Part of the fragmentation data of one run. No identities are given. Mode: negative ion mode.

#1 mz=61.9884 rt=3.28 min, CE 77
MEDIUM (5-25%):
45.9936
STRONG (25-100%):
61.9885

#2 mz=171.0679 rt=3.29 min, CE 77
STRONG (25-100%):
170.8331, 171.1400

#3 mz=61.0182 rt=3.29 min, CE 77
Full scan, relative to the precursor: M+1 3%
STRONG (25-100%):
61.0182

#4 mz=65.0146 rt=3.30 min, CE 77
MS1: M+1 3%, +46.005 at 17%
WEAK (0-5%):
64.0069
STRONG (25-100%):
65.0146

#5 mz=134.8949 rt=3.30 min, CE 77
WEAK (0-5%):
54.0651
MEDIUM (5-25%):
99.9261
STRONG (25-100%):
134.8948

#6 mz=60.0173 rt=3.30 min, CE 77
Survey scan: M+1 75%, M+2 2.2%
WEAK (0-5%):
59.9856
STRONG (25-100%):
60.0173

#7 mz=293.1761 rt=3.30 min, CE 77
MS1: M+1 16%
WEAK (0-5%):
96.9604, 148.0535, 183.1792, 193.1608, 218.0958
MEDIUM (5-25%):
71.0140, 192.1163, 274.8812
STRONG (25-100%):
220.1472, 221.1549, 236.1058

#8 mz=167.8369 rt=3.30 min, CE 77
MEDIUM (5-25%):
90.1745, 108.0589, 167.8372
STRONG (25-100%):
132.8683

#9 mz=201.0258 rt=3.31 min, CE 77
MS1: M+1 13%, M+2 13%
MEDIUM (5-25%):
47.7969, 52.4224, 59.3528, 65.5801, 93.7536
STRONG (25-100%):
59.0140

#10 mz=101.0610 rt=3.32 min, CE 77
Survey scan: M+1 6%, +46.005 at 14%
MEDIUM (5-25%):
79.4067
STRONG (25-100%):
101.0610

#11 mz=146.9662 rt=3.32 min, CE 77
WEAK (0-5%):
45.9936
STRONG (25-100%):
61.9885

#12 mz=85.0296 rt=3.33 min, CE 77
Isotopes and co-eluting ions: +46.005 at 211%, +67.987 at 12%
STRONG (25-100%):
41.3906, 85.0300

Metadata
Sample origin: Escherichia coli
MS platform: Thermo Orbitrap Exploris 240
Preparation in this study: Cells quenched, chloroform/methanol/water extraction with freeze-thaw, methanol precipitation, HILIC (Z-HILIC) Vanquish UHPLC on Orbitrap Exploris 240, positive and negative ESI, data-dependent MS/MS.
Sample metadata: dose: 4x MIC; material: bacterial cell pellet; time: 4 h; strain: clinical isolate
Project: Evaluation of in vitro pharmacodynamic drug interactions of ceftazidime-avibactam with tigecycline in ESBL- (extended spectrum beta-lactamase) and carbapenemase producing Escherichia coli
